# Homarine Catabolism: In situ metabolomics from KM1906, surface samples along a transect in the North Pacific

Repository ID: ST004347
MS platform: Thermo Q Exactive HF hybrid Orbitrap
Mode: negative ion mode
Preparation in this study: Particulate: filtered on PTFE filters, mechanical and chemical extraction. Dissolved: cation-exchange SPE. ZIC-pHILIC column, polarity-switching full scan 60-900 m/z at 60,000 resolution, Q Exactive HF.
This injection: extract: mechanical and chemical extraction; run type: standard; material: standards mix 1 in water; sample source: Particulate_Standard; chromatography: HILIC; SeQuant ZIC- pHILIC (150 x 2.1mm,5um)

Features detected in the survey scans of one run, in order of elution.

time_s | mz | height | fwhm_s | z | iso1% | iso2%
141 | 124.990 | 1.3e5 | 9 | - | - | -
141 | 471.943 | 1.1e5 | 15 | - | - | -
141 | 76.990 | 9.8e4 | 18 | - | - | -
141 | 63.961 | 7.7e4 | 21 | - | - | -
141 | 134.972 | 7.1e4 | 13 | - | - | -
142 | 99.925 | 7.1e4 | 12 | - | - | -
142 | 219.175 | 6.4e4 | 7 | - | - | -
142 | 208.044 | 6.1e4 | 5 | - | - | -
142 | 474.287 | 5.2e4 | 7 | - | - | -
143 | 310.902 | 1.9e5 | 20 | - | - | -
143 | 123.901 | 1.3e5 | 13 | - | - | -
143 | 134.960 | 1.3e5 | 31 | - | - | -
143 | 188.093 | 1.2e5 | 11 | - | - | -
143 | 227.058 | 1.1e5 | 19 | - | - | -
143 | 233.924 | 9.3e4 | 8 | - | - | -
143 | 75.993 | 8.4e4 | 12 | - | - | -
143 | 156.943 | 7.6e4 | 18 | - | - | -
143 | 560.875 | 7.1e4 | 6 | - | - | -
143 | 337.331 | 6.2e4 | 7 | - | - | -
143 | 170.027 | 4.4e4 | 6 | - | - | -
144 | 339.904 | 2.5e5 | 15 | - | - | -
144 | 238.128 | 8.2e4 | 9 | - | - | -
144 | 123.876 | 4.6e4 | 11 | - | - | -
145 | 212.132 | 1.2e5 | 55 | - | - | -
145 | 296.083 | 1.2e5 | 14 | - | - | -
146 | 292.892 | 2.0e5 | 8 | - | - | -
147 | 116.933 | 2.6e5 | 26 | - | - | -
147 | 61.969 | 5.8e4 | 7 | - | - | -
148 | 211.063 | 8.0e4 | 10 | - | - | -
148 | 171.102 | 5.8e4 | 33 | - | - | -
149 | 212.017 | 1.0e5 | 11 | - | - | -
149 | 212.235 | 2.5e5 | 8 | - | - | -
149 | 111.936 | 5.8e4 | 9 | - | - | -
150 | 132.056 | 8.5e4 | 15 | - | - | -
150 | 173.081 | 6.4e4 | 4 | - | - | -
151 | 95.975 | 1.8e5 | 111 | - | - | -
151 | 212.241 | 1.1e5 | 9 | - | - | -
151 | 91.029 | 7.3e4 | 11 | - | - | -
151 | 112.998 | 7.0e4 | 16 | - | - | -
152 | 80.011 | 7.4e4 | 20 | - | - | -
153 | 83.024 | 2.6e5 | 7 | - | - | -
153 | 221.154 | 6.7e4 | 10 | - | - | -
153 | 95.984 | 4.7e4 | 6 | - | - | -
154 | 96.008 | 8.0e4 | 70 | - | - | -
155 | 248.080 | 1.0e5 | 21 | - | - | -
155 | 146.024 | 6.3e4 | 22 | - | - | -
157 | 129.055 | 8.1e4 | 89 | - | - | -
158 | 61.001 | 2.3e5 | 63 | - | - | -
158 | 253.217 | 6.9e4 | 9 | - | - | -
158 | 61.027 | 5.5e4 | 10 | - | - | -
158 | 111.936 | 4.8e4 | 4 | - | - | -
159 | 109.040 | 1.7e5 | 7 | - | - | -
159 | 107.035 | 9.3e4 | 6 | - | - | -
159 | 91.029 | 8.3e4 | 6 | - | - | -
159 | 134.972 | 6.6e4 | 5 | - | - | -
159 | 143.071 | 4.5e4 | 6 | - | - | -
160 | 386.157 | 1.7e5 | 32 | - | - | -
160 | 281.063 | 8.2e4 | 26 | - | - | -
160 | 99.008 | 7.1e4 | 8 | - | - | -
160 | 99.925 | 6.4e4 | 6 | - | - | -
161 | 325.066 | 1.1e5 | 18 | - | - | -
161 | 118.917 | 7.5e4 | 37 | - | - | -
161 | 285.073 | 6.8e4 | 8 | - | - | -
161 | 87.008 | 5.6e4 | 20 | - | - | -
161 | 238.128 | 5.4e4 | 7 | - | - | -
161 | 86.024 | 1.1e5 | 10 | - | - | -
161 | 215.083 | 7.3e4 | 8 | - | - | -
164 | 287.089 | 8.2e4 | 13 | - | - | -
167 | 263.065 | 2.6e5 | 30 | - | - | -
167 | 96.969 | 6.3e4 | 11 | - | - | -
168 | 379.028 | 3.1e5 | 32 | - | - | -
168 | 326.188 | 7.7e4 | 6 | - | - | -
168 | 126.032 | 7.6e4 | 30 | - | - | -
168 | 312.172 | 6.9e4 | 8 | - | - | -
168 | 474.286 | 6.7e4 | 22 | - | - | -
169 | 483.174 | 1.9e5 | 18 | - | - | -
171 | 86.024 | 1.0e5 | 7 | - | - | -
171 | 285.073 | 1.0e5 | 17 | - | - | -
171 | 423.034 | 6.8e4 | 5 | - | - | -
171 | 99.008 | 6.5e4 | 9 | - | - | -
172 | 127.039 | 8.1e4 | 21 | - | - | -
172 | 337.331 | 6.6e4 | 10 | - | - | -
172 | 233.924 | 5.1e4 | 7 | - | - | -
173 | 61.001 | 1.9e5 | 11 | - | - | -
173 | 265.157 | 7.3e4 | 11 | - | - | -
173 | 93.017 | 7.3e4 | 8 | - | - | -
174 | 219.175 | 6.7e4 | 24 | - | - | -
174 | 123.930 | 4.8e4 | 12 | - | - | -
175 | 227.078 | 1.4e5 | 25 | - | - | -
175 | 128.034 | 8.3e4 | 33 | - | - | -
176 | 117.091 | 2.1e5 | 204 | - | - | -
177 | 211.912 | 3.1e5 | 8 | - | - | -
177 | 283.630 | 4.9e4 | 7 | - | - | -
178 | 61.018 | 2.2e5 | 7 | - | - | -
178 | 281.249 | 2.0e5 | 111 | - | - | -
178 | 112.998 | 1.0e5 | 26 | - | - | -
178 | 94.931 | 8.9e4 | 15 | - | - | -
179 | 227.075 | 1.1e5 | 11 | - | - | -
179 | 93.019 | 7.3e4 | 13 | - | - | -
180 | 269.249 | 7.4e4 | 37 | - | - | -
182 | 127.050 | 9.0e4 | 35 | - | - | -
182 | 63.961 | 8.2e4 | 30 | - | - | -
182 | 209.934 | 5.0e4 | 10 | - | - | -
183 | 414.876 | 7.9e4 | 19 | - | - | -
184 | 135.035 | 7.9e4 | 87 | - | - | -
184 | 123.934 | 4.3e4 | 8 | - | - | -
185 | 273.884 | 8.5e4 | 10 | - | - | -
185 | 326.188 | 8.3e4 | 31 | - | - | -
185 | 99.925 | 7.9e4 | 7 | - | - | -
185 | 141.000 | 2.7e5 | 56 | - | - | -
185 | 117.018 | 8.9e4 | 55 | - | - | -
186 | 136.948 | 7.2e4 | 16 | - | - | -
187 | 107.035 | 1.8e5 | 6 | - | - | -
187 | 123.055 | 9.9e4 | 42 | - | - | -
187 | 165.019 | 7.5e4 | 11 | - | - | -
187 | 312.172 | 7.1e4 | 8 | - | - | -
187 | 253.217 | 6.0e4 | 8 | - | - | -
188 | 265.148 | 8.6e4 | 20 | - | - | -
188 | 265.157 | 8.0e4 | 40 | - | - | -
190 | 192.911 | 8.7e4 | 41 | - | - | -
191 | 143.070 | 7.5e4 | 4 | - | - | -
192 | 78.966 | 2.7e5 | 271 | - | - | -
192 | 337.331 | 9.0e4 | 17 | - | - | -
192 | 87.008 | 7.3e4 | 14 | - | - | -
192 | 316.152 | 7.2e4 | 14 | - | - | -
192 | 171.102 | 6.2e4 | 21 | - | - | -
192 | 118.926 | 5.1e4 | 10 | - | - | -
194 | 110.975 | 1.6e5 | 17 | - | - | -
194 | 283.630 | 4.4e4 | 8 | - | - | -
195 | 264.109 | 7.2e4 | 5 | - | - | -
195 | 107.049 | 5.7e4 | 24 | - | - | -
195 | 358.881 | 5.5e4 | 7 | - | - | -
196 | 210.932 | 2.4e5 | 132 | - | - | -
196 | 212.134 | 9.9e4 | 10 | - | - | -
196 | 215.083 | 5.8e4 | 14 | - | - | -
197 | 71.013 | 8.0e4 | 21 | - | - | -
197 | 68.013 | 7.0e4 | 6 | - | - | -
197 | 95.028 | 5.6e4 | 9 | - | - | -
197 | 200.173 | 5.1e4 | 7 | - | - | -
198 | 110.957 | 1.4e5 | 16 | - | - | -
198 | 292.892 | 1.7e5 | 35 | - | - | -
198 | 117.055 | 5.7e4 | 18 | - | - | -
199 | 201.088 | 1.3e5 | 49 | - | - | -
199 | 61.017 | 1.2e5 | 11 | - | - | -
199 | 188.056 | 1.1e5 | 69 | - | - | -
199 | 164.035 | 6.4e4 | 5 | - | - | -
199 | 209.934 | 5.0e4 | 8 | - | - | -
200 | 339.200 | 1.7e5 | 46 | - | - | -
200 | 115.003 | 8.3e4 | 30 | - | - | -
200 | 172.007 | 4.8e4 | 13 | - | - | -
201 | 473.283 | 2.6e5 | 243 | 1 | 39 | -
201 | 135.970 | 1.8e5 | 232 | - | - | -
201 | 248.080 | 1.5e5 | 5 | - | - | -
201 | 292.192 | 1.1e5 | 19 | - | - | -
202 | 297.153 | 1.3e5 | 16 | - | - | -
202 | 227.058 | 8.5e4 | 76 | - | - | -
203 | 310.902 | 2.2e5 | 46 | 1 | 35 | -
204 | 233.924 | 7.0e4 | 16 | - | - | -
204 | 123.942 | 6.1e4 | 9 | - | - | -
205 | 316.151 | 5.7e4 | 15 | - | - | -
205 | 335.902 | 5.6e4 | 12 | - | - | -
206 | 288.909 | 1.2e5 | 45 | - | - | -
206 | 61.036 | 6.5e4 | 20 | - | - | -
207 | 414.876 | 8.0e4 | 10 | - | - | -
208 | 286.912 | 2.4e5 | 55 | - | - | -
208 | 471.943 | 8.6e4 | 8 | - | - | -
208 | 128.034 | 6.5e4 | 29 | - | - | -
208 | 123.901 | 5.6e4 | 15 | - | - | -
208 | 474.843 | 5.0e4 | 10 | - | - | -
209 | 156.943 | 7.2e4 | 56 | - | - | -
209 | 95.984 | 5.5e4 | 7 | - | - | -
210 | 249.970 | 1.6e5 | 87 | - | - | -
210 | 109.040 | 1.6e5 | 13 | - | - | -
210 | 134.972 | 9.1e4 | 77 | - | - | -
210 | 283.630 | 5.6e4 | 12 | - | - | -
211 | 74.993 | 2.1e5 | 6 | - | - | -
211 | 87.008 | 2.1e5 | 27 | - | - | -
211 | 273.883 | 8.5e4 | 32 | - | - | -
211 | 122.967 | 6.4e4 | 28 | - | - | -
212 | 61.001 | 2.0e5 | 44 | - | - | -
212 | 134.035 | 5.6e4 | 7 | - | - | -
212 | 233.924 | 5.0e4 | 7 | - | - | -
213 | 396.865 | 5.9e4 | 7 | - | - | -
214 | 65.013 | 1.4e5 | 5 | - | - | -
214 | 82.040 | 9.8e4 | 33 | - | - | -
214 | 326.188 | 7.0e4 | 7 | - | - | -
215 | 227.074 | 1.2e5 | 17 | - | - | -
215 | 92.024 | 8.4e4 | 10 | - | - | -
215 | 145.051 | 6.3e4 | 9 | - | - | -
215 | 100.039 | 5.7e4 | 10 | - | - | -
216 | 95.975 | 2.1e5 | 44 | - | - | -
216 | 471.943 | 1.2e5 | 6 | - | - | -
216 | 165.019 | 8.4e4 | 7 | - | - | -
216 | 94.931 | 7.1e4 | 5 | - | - | -
216 | 259.921 | 5.9e4 | 6 | - | - | -
216 | 95.028 | 5.5e4 | 8 | - | - | -
217 | 107.035 | 3.1e5 | 5 | - | - | -
217 | 91.029 | 1.6e5 | 6 | - | - | -
217 | 132.056 | 1.4e5 | 13 | - | - | -
217 | 136.051 | 7.3e4 | 9 | - | - | -
219 | 164.035 | 7.1e4 | 19 | - | - | -
219 | 188.092 | 5.8e4 | 8 | - | - | -
220 | 141.000 | 2.9e5 | 37 | - | - | -
220 | 336.899 | 1.7e5 | 77 | - | - | -
222 | 265.148 | 9.4e4 | 35 | - | - | -
222 | 171.102 | 7.5e4 | 21 | - | - | -
222 | 137.986 | 5.0e4 | 7 | - | - | -
223 | 258.921 | 2.2e5 | 101 | - | - | -
224 | 269.249 | 1.0e5 | 77 | - | - | -
224 | 474.843 | 6.6e4 | 6 | - | - | -
224 | 196.903 | 5.8e4 | 19 | - | - | -
224 | 158.126 | 5.2e4 | 13 | - | - | -
225 | 80.011 | 8.0e4 | 75 | - | - | -
225 | 337.331 | 7.6e4 | 24 | - | - | -
225 | 257.925 | 6.5e4 | 9 | - | - | -
225 | 63.961 | 5.1e4 | 18 | - | - | -
226 | 326.188 | 6.0e4 | 6 | - | - | -
227 | 95.028 | 7.3e4 | 6 | - | - | -
227 | 82.029 | 7.1e4 | 10 | - | - | -
227 | 144.066 | 5.5e4 | 6 | - | - | -
227 | 65.997 | 4.5e4 | 9 | - | - | -
228 | 206.163 | 1.1e5 | 87 | - | - | -
228 | 192.911 | 9.5e4 | 12 | - | - | -
228 | 381.994 | 7.9e4 | 18 | - | - | -
228 | 189.033 | 6.9e4 | 13 | - | - | -
229 | 212.236 | 2.4e5 | 13 | - | - | -
229 | 94.931 | 8.7e4 | 7 | - | - | -
229 | 128.034 | 6.6e4 | 18 | - | - | -
230 | 86.024 | 1.3e5 | 20 | - | - | -
230 | 71.013 | 9.5e4 | 88 | - | - | -
230 | 215.083 | 6.5e4 | 18 | - | - | -
230 | 298.914 | 4.9e4 | 14 | - | - | -
231 | 227.202 | 1.9e5 | 103 | - | - | -
231 | 92.024 | 5.6e4 | 6 | - | - | -
231 | 93.017 | 4.8e4 | 6 | - | - | -
232 | 264.109 | 2.5e5 | 48 | - | - | -
232 | 288.909 | 7.8e4 | 6 | - | - | -
233 | 74.990 | 6.0e4 | 16 | - | - | -
234 | 123.905 | 4.7e4 | 5 | - | - | -
235 | 316.151 | 1.5e5 | 15 | - | - | -
236 | 378.848 | 1.2e5 | 11 | - | - | -
236 | 241.218 | 1.0e5 | 57 | - | - | -
236 | 233.924 | 4.4e4 | 7 | - | - | -
237 | 227.076 | 1.2e5 | 33 | - | - | -
237 | 326.188 | 6.0e4 | 7 | - | - | -
238 | 300.871 | 2.5e5 | 12 | - | - | -
238 | 471.943 | 1.1e5 | 15 | - | - | -
238 | 276.932 | 7.0e4 | 10 | - | - | -
238 | 215.838 | 5.6e4 | 11 | - | - | -
239 | 188.905 | 1.1e5 | 11 | - | - | -
240 | 313.931 | 2.1e5 | 68 | - | - | -
240 | 132.055 | 5.9e4 | 8 | - | - | -
241 | 151.039 | 7.2e4 | 9 | - | - | -
241 | 94.931 | 5.3e4 | 6 | - | - | -
242 | 74.993 | 2.0e5 | 29 | - | - | -
242 | 80.011 | 7.2e4 | 19 | - | - | -
243 | 82.040 | 8.6e4 | 19 | - | - | -
243 | 312.172 | 7.0e4 | 37 | - | - | -
244 | 83.024 | 2.7e5 | 5 | - | - | -
245 | 146.024 | 8.0e4 | 38 | - | - | -
245 | 115.003 | 5.4e4 | 27 | - | - | -
246 | 201.113 | 1.0e5 | 255 | - | - | -
246 | 99.044 | 4.5e4 | 6 | - | - | -
247 | 61.001 | 2.1e5 | 26 | - | - | -
247 | 238.128 | 1.1e5 | 34 | - | - | -
247 | 96.969 | 4.4e4 | 9 | - | - | -
248 | 288.909 | 8.9e4 | 37 | - | - | -
248 | 63.991 | 6.1e4 | 11 | - | - | -
251 | 212.240 | 1.2e5 | 12 | - | - | -
251 | 143.071 | 5.6e4 | 11 | - | - | -
253 | 74.993 | 1.9e5 | 13 | - | - | -
253 | 171.102 | 6.7e4 | 15 | - | - | -
253 | 164.035 | 6.0e4 | 24 | - | - | -
253 | 88.003 | 4.5e4 | 8 | - | - | -
254 | 93.017 | 5.2e4 | 21 | - | - | -
254 | 171.066 | 6.5e4 | 16 | - | - | -
255 | 61.018 | 2.7e5 | 5 | - | - | -
255 | 100.985 | 1.5e5 | 148 | - | - | -
255 | 206.163 | 1.1e5 | 139 | - | - | -
255 | 474.286 | 7.8e4 | 18 | - | - | -
255 | 128.034 | 7.2e4 | 8 | - | - | -
255 | 276.932 | 6.9e4 | 21 | - | - | -
256 | 212.235 | 3.0e5 | 11 | - | - | -
256 | 94.931 | 1.1e5 | 13 | - | - | -
256 | 471.943 | 9.5e4 | 14 | - | - | -
256 | 337.331 | 8.5e4 | 27 | - | - | -
256 | 61.969 | 5.4e4 | 8 | - | - | -
257 | 139.937 | 5.2e4 | 17 | - | - | -
258 | 61.001 | 1.9e5 | 28 | - | - | -
259 | 107.035 | 2.3e5 | 7 | - | - | -
259 | 82.040 | 2.1e5 | 4 | - | - | -
259 | 109.040 | 2.1e5 | 9 | - | - | -
259 | 91.029 | 1.7e5 | 6 | - | - | -
259 | 68.013 | 7.6e4 | 8 | - | - | -
260 | 86.024 | 1.0e5 | 12 | - | - | -
260 | 292.892 | 1.0e5 | 26 | - | - | -
261 | 227.058 | 7.8e4 | 34 | - | - | -
262 | 95.024 | 7.3e4 | 10 | - | - | -
262 | 257.925 | 6.8e4 | 13 | - | - | -
263 | 107.049 | 6.7e4 | 9 | - | - | -
263 | 156.943 | 6.6e4 | 34 | - | - | -
264 | 134.972 | 6.6e4 | 12 | - | - | -
264 | 301.160 | 5.1e4 | 6 | - | - | -
264 | 127.037 | 4.4e4 | 9 | - | - | -
265 | 283.630 | 6.4e4 | 48 | - | - | -
266 | 74.993 | 1.9e5 | 28 | - | - | -
266 | 188.093 | 7.2e4 | 52 | - | - | -
266 | 192.911 | 6.4e4 | 31 | - | - | -
268 | 211.787 | 5.1e4 | 4 | - | - | -
269 | 82.040 | 8.4e4 | 13 | - | - | -
269 | 146.024 | 6.4e4 | 15 | - | - | -
270 | 61.018 | 2.4e5 | 5 | - | - | -
270 | 411.090 | 8.7e4 | 46 | - | - | -
270 | 135.035 | 7.5e4 | 59 | - | - | -
270 | 95.029 | 7.2e4 | 9 | - | - | -
270 | 95.984 | 6.4e4 | 17 | - | - | -
271 | 61.969 | 6.6e4 | 15 | - | - | -
271 | 157.086 | 5.6e4 | 6 | - | - | -
272 | 80.011 | 9.1e4 | 9 | - | - | -
273 | 160.097 | 2.7e5 | 36 | - | - | -
273 | 338.037 | 2.2e5 | 30 | - | - | -
273 | 231.143 | 7.1e4 | 34 | - | - | -
273 | 151.039 | 6.4e4 | 23 | - | - | -
273 | 147.044 | 1.5e5 | 30 | - | - | -
273 | 169.086 | 5.4e4 | 5 | - | - | -
274 | 164.035 | 7.7e4 | 21 | - | - | -
274 | 115.003 | 7.5e4 | 5 | - | - | -
275 | 212.132 | 1.3e5 | 69 | - | - | -
275 | 474.286 | 6.8e4 | 29 | - | - | -
276 | 269.249 | 9.8e4 | 23 | - | - | -
276 | 107.049 | 4.9e4 | 13 | - | - | -
277 | 265.158 | 7.1e4 | 18 | - | - | -
277 | 139.937 | 6.0e4 | 12 | - | - | -
278 | 376.123 | 1.1e5 | 34 | - | - | -
278 | 171.027 | 8.5e4 | 24 | - | - | -
278 | 96.008 | 8.0e4 | 71 | - | - | -
279 | 248.150 | 1.6e5 | 25 | - | - | -
279 | 109.941 | 7.7e4 | 82 | - | - | -
280 | 61.036 | 5.1e4 | 12 | - | - | -
281 | 170.023 | 2.0e5 | 20 | - | - | -
281 | 523.287 | 9.2e4 | 8 | - | - | -
281 | 129.055 | 8.3e4 | 16 | - | - | -
281 | 63.961 | 7.4e4 | 41 | - | - | -
282 | 88.047 | 2.0e5 | 41 | - | - | -
282 | 253.217 | 6.6e4 | 9 | - | - | -
283 | 171.066 | 7.1e4 | 27 | - | - | -
283 | 285.271 | 5.4e4 | 10 | - | - | -
284 | 172.020 | 8.2e4 | 16 | - | - | -
284 | 127.076 | 7.6e4 | 21 | - | - | -
284 | 204.087 | 1.6e5 | 23 | - | - | -
285 | 265.148 | 9.4e4 | 20 | - | - | -
286 | 135.043 | 2.6e5 | 29 | - | - | -
286 | 93.044 | 5.9e4 | 15 | - | - | -
287 | 127.037 | 5.2e4 | 13 | - | - | -
288 | 312.172 | 7.2e4 | 12 | - | - | -
288 | 93.017 | 5.9e4 | 27 | - | - | -
289 | 82.040 | 1.1e5 | 5 | - | - | -
290 | 146.024 | 7.4e4 | 50 | - | - | -
291 | 78.973 | 5.2e4 | 32 | - | - | -
291 | 326.188 | 5.2e4 | 11 | - | - | -
293 | 123.926 | 5.0e4 | 6 | - | - | -
294 | 211.912 | 3.1e5 | 6 | - | - | -
294 | 61.017 | 2.7e5 | 6 | - | - | -
294 | 74.991 | 1.8e5 | 8 | - | - | -
294 | 212.240 | 1.6e5 | 28 | - | - | -
294 | 94.931 | 1.1e5 | 10 | - | - | -
294 | 171.102 | 7.1e4 | 34 | - | - | -
294 | 115.003 | 7.0e4 | 17 | - | - | -
294 | 95.028 | 6.9e4 | 6 | - | - | -
294 | 72.992 | 5.2e4 | 8 | - | - | -
296 | 471.943 | 9.3e4 | 7 | - | - | -
296 | 128.034 | 8.8e4 | 56 | - | - | -
296 | 117.018 | 7.1e4 | 24 | - | - | -
298 | 61.001 | 2.0e5 | 35 | - | - | -
298 | 96.969 | 5.5e4 | 14 | - | - | -
299 | 151.039 | 6.7e4 | 18 | - | - | -
299 | 211.063 | 6.7e4 | 7 | - | - | -
300 | 156.943 | 8.2e4 | 21 | - | - | -
301 | 107.035 | 2.6e5 | 5 | - | - | -
301 | 123.055 | 1.3e5 | 10 | - | - | -
301 | 65.997 | 7.4e4 | 15 | - | - | -
301 | 95.024 | 6.0e4 | 6 | - | - | -
301 | 79.956 | 4.9e4 | 8 | - | - | -
302 | 92.024 | 1.7e5 | 6 | - | - | -
302 | 276.932 | 9.2e4 | 16 | - | - | -
302 | 80.011 | 8.9e4 | 19 | - | - | -
302 | 257.925 | 7.9e4 | 9 | - | - | -
302 | 170.041 | 4.9e4 | 7 | - | - | -
303 | 89.023 | 2.5e5 | 57 | - | - | -
304 | 188.093 | 8.6e4 | 81 | - | - | -
304 | 143.071 | 7.8e4 | 4 | - | - | -
304 | 171.102 | 7.8e4 | 12 | - | - | -
304 | 253.217 | 7.2e4 | 26 | - | - | -
304 | 114.019 | 6.1e4 | 10 | - | - | -
305 | 113.048 | 7.1e4 | 20 | - | - | -
305 | 100.039 | 6.6e4 | 7 | - | - | -
306 | 471.943 | 5.3e4 | 6 | - | - | -
307 | 192.911 | 8.7e4 | 18 | - | - | -
307 | 71.013 | 7.8e4 | 10 | - | - | -
308 | 113.054 | 2.3e5 | 29 | - | - | -
